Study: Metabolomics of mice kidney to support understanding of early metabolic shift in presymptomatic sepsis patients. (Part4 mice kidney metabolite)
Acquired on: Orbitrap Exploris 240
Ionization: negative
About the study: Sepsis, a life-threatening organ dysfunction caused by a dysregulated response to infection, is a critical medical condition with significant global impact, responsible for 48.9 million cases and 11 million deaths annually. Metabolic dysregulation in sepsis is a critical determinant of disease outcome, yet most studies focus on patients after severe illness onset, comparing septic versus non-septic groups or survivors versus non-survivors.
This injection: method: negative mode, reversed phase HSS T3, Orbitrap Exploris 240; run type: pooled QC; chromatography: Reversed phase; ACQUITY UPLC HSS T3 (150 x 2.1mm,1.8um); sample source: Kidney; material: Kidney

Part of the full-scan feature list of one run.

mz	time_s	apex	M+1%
530.187	397	1.5e6	25
399.273	397	1.1e6	19
479.190	397	7.4e5	27
371.266	397	7.1e5	26
452.171	397	5.2e5	-
100.934	397	5.2e5	-
705.408	398	6.7e5	36
333.113	398	4.7e5	-
792.906	398	4.5e5	93
192.067	398	2.6e6	12
259.130	398	7.6e5	-
316.188	400	5.3e5	-
514.325	400	4.6e5	-
100.934	400	7.6e5	-
373.188	400	5.3e5	21
243.171	401	2.5e7	13
487.350	401	6.6e6	26
388.094	401	2.3e6	15
68.996	401	1.7e6	-
378.065	401	9.6e5	17
586.268	401	8.5e5	-
576.239	401	6.2e5	-
357.164	401	5.9e5	12
343.096	401	4.6e5	-
311.159	401	4.4e5	-
574.383	402	4.6e5	-
295.112	402	1.5e6	15
330.204	402	1.5e6	17
444.196	402	5.1e5	-
273.146	403	7.3e5	13
121.030	404	6.5e5	-
316.167	404	6.5e5	-
243.135	405	5.0e5	-
277.156	406	6.1e6	16
422.078	406	8.5e5	-
555.319	406	7.2e5	-
675.364	406	6.5e5	57
513.254	408	1.8e6	23
435.239	408	1.0e6	21
445.267	408	6.3e5	23
399.261	408	5.7e5	21
462.257	408	5.6e5	19
328.224	409	3.7e6	18
442.217	409	1.7e6	18
316.167	409	1.6e6	19
364.201	409	5.0e5	20
606.387	410	4.3e5	33
186.114	410	7.9e5	11
314.209	410	5.1e5	16
277.156	411	7.4e6	16
555.319	411	1.2e6	32
422.078	411	9.9e5	20
499.239	411	5.0e5	21
584.292	412	1.1e6	30
506.275	412	8.1e5	20
533.294	412	4.7e5	23
470.298	412	4.5e5	24
516.304	412	4.4e5	-
217.108	413	1.1e6	14
311.140	415	9.7e5	19
316.167	416	1.2e6	20
617.315	416	8.2e5	30
202.109	418	7.3e5	-
527.270	418	3.6e6	24
459.283	418	1.6e6	23
476.273	418	1.3e6	21
472.260	418	4.9e5	22
449.254	419	2.0e6	22
413.277	419	1.2e6	21
549.218	419	5.3e5	26
342.240	420	2.7e6	17
172.098	420	1.6e6	9
456.233	420	7.9e5	22
171.066	420	5.0e5	8
173.082	421	6.5e5	8
441.308	425	5.1e5	23
825.419	426	1.6e6	94
561.254	426	5.6e5	29
619.296	428	6.5e5	32
541.281	428	4.9e5	28
372.214	430	7.6e5	19
626.339	430	1.6e6	29
68.996	430	1.6e6	-
548.323	430	1.0e6	30
558.351	430	9.0e5	25
512.345	430	8.1e5	30
575.341	430	7.7e5	27
571.329	430	5.3e5	30
216.124	430	5.0e5	-
376.224	431	4.7e5	19
298.943	434	6.6e6	5
138.020	434	9.3e5	6
611.414	436	1.7e6	36
309.963	436	8.3e5	12
187.098	437	5.5e6	9
223.028	437	1.8e6	-
339.956	437	6.2e5	15
241.039	437	6.0e5	-
171.103	439	8.5e5	8
412.206	443	1.3e6	17
361.209	443	7.7e5	16
344.219	443	7.6e5	18
298.214	443	5.6e5	15
334.190	443	4.7e5	18
625.429	444	4.7e6	34
739.422	444	3.7e6	35
671.435	444	3.0e6	38
661.406	444	2.8e6	37
688.425	444	2.2e6	39
223.028	444	1.8e6	-
684.412	444	1.6e6	40
385.961	444	7.8e5	23
757.381	444	5.1e5	50
241.039	444	4.8e5	-
554.393	445	5.0e5	27
201.113	447	7.5e5	13
68.996	454	1.5e6	-
682.401	459	6.1e5	36
242.176	463	1.8e6	13
413.975	464	1.7e6	25
297.047	464	1.0e6	-
403.945	464	4.6e5	29
145.931	465	1.6e6	-
68.996	465	1.8e6	-
383.982	469	1.1e7	23
373.953	469	5.1e6	21
396.960	469	1.2e6	22
381.987	469	7.0e5	21
532.038	469	6.2e5	39
321.982	469	5.6e5	-
363.925	469	4.6e5	-
451.969	470	4.8e5	25
101.934	473	4.9e5	-
145.931	474	1.9e6	-
129.936	476	1.3e6	-
293.176	478	5.5e5	19
207.139	480	7.0e5	-
336.859	491	5.2e5	-
458.001	497	2.9e6	29
447.972	497	1.3e6	30
101.934	501	6.0e5	-
85.947	501	5.1e5	-
145.931	502	2.5e6	-
235.926	502	2.4e6	-
217.866	502	7.1e5	-
135.902	503	2.0e6	-
225.897	503	1.7e6	-
221.947	503	1.7e6	-
177.957	503	8.7e5	-
137.899	503	6.6e5	-
227.894	503	6.1e5	-
215.868	509	1.1e6	-
265.148	509	3.2e6	14
297.153	512	1.8e6	18
211.918	514	1.1e6	-
167.928	514	6.0e5	-
119.908	516	4.9e5	-
125.873	516	1.1e6	-
127.870	517	7.4e5	3
142.914	521	6.7e5	-
157.901	522	6.3e5	-
85.947	526	6.0e5	-
411.305	528	4.7e7	27
457.311	528	3.9e7	28
823.618	528	1.2e7	53
845.600	528	3.8e6	49
447.282	528	3.7e6	22
525.299	528	3.6e6	30
479.293	528	3.1e6	28
474.301	528	3.0e6	27
68.996	528	2.7e6	-
202.079	528	1.7e6	13
511.230	528	1.5e6	34
130.944	528	1.5e6	-
540.234	528	1.3e6	34
543.257	528	1.2e6	32
876.529	528	9.9e5	69
470.288	528	8.9e5	29
859.594	528	7.2e5	52
912.506	528	6.7e5	73
552.234	528	6.4e5	39
923.543	528	5.4e5	57
91.514	528	5.0e5	-
625.223	528	4.8e5	33
410.299	528	4.4e5	-
721.487	529	1.6e6	46
547.281	529	8.0e5	-
536.170	529	7.0e5	-
309.174	530	7.5e6	14
556.228	530	2.1e6	54
546.199	530	8.1e5	36
311.169	536	3.5e6	21
532.020	536	1.5e6	43
521.991	536	8.2e5	35
145.931	540	2.3e6	-
353.200	542	1.5e6	18
436.132	545	7.0e5	23
446.161	545	6.7e5	20
101.934	547	7.2e5	-
101.941	547	4.9e5	-
145.931	548	2.5e6	-
421.227	549	3.3e6	21
397.227	550	9.3e5	18
441.253	555	6.3e5	19
398.072	556	5.2e5	20
145.931	564	2.6e6	-
293.179	564	1.2e6	14
325.184	565	4.3e6	22
101.934	576	7.1e5	-
85.947	576	5.6e5	-
145.931	578	2.7e6	-
100.934	587	6.3e6	-
101.934	587	7.0e5	5
101.934	596	5.7e5	-
339.200	600	1.8e6	20
68.996	602	1.3e6	-
328.098	603	7.4e5	21
145.931	606	2.6e6	-
145.931	611	2.6e6	-
100.934	616	4.7e6	-
101.934	616	5.3e5	-
144.923	626	2.0e6	-
145.931	628	3.0e6	-
100.934	637	6.3e6	-
101.934	637	7.1e5	-
101.941	637	4.7e5	-
145.931	637	2.9e6	-
145.931	647	2.6e6	-
145.931	656	2.8e6	-
101.934	666	6.4e5	-
85.947	666	6.0e5	-
119.908	666	5.5e5	-
145.931	668	2.8e6	-
101.934	671	5.4e5	-
101.934	685	4.8e5	-
101.934	690	5.0e5	-
100.934	706	6.4e6	-
144.923	706	2.0e6	-
101.934	706	7.3e5	7
101.941	706	4.9e5	-
145.931	712	3.0e6	-
101.934	727	6.2e5	-
145.931	727	2.9e6	-
101.934	741	5.3e5	-
101.934	746	6.5e5	-
135.902	750	2.3e6	-
101.934	756	7.6e5	-
101.934	766	5.9e5	-
101.934	775	4.8e5	-
145.931	776	2.9e6	-
144.923	787	2.0e6	-
101.934	816	7.0e5	-
145.931	828	3.0e6	-
145.931	838	3.1e6	-
135.902	838	2.4e6	-
101.941	841	5.4e5	-
145.931	846	3.0e6	-
101.941	849	4.5e5	-
101.934	856	7.4e5	-
119.908	856	5.1e5	-
115.921	856	4.6e5	-
100.934	866	8.0e6	-
144.923	866	2.3e6	-
412.192	866	1.6e6	25
68.996	866	1.4e6	-
101.934	866	8.9e5	-
425.170	866	6.2e5	30
101.941	866	5.1e5	-
383.190	866	4.4e5	35
145.931	870	3.2e6	-
101.934	871	7.0e5	-
145.931	879	2.8e6	-
101.934	881	5.8e5	-
145.931	887	3.0e6	-
101.934	897	7.8e5	-
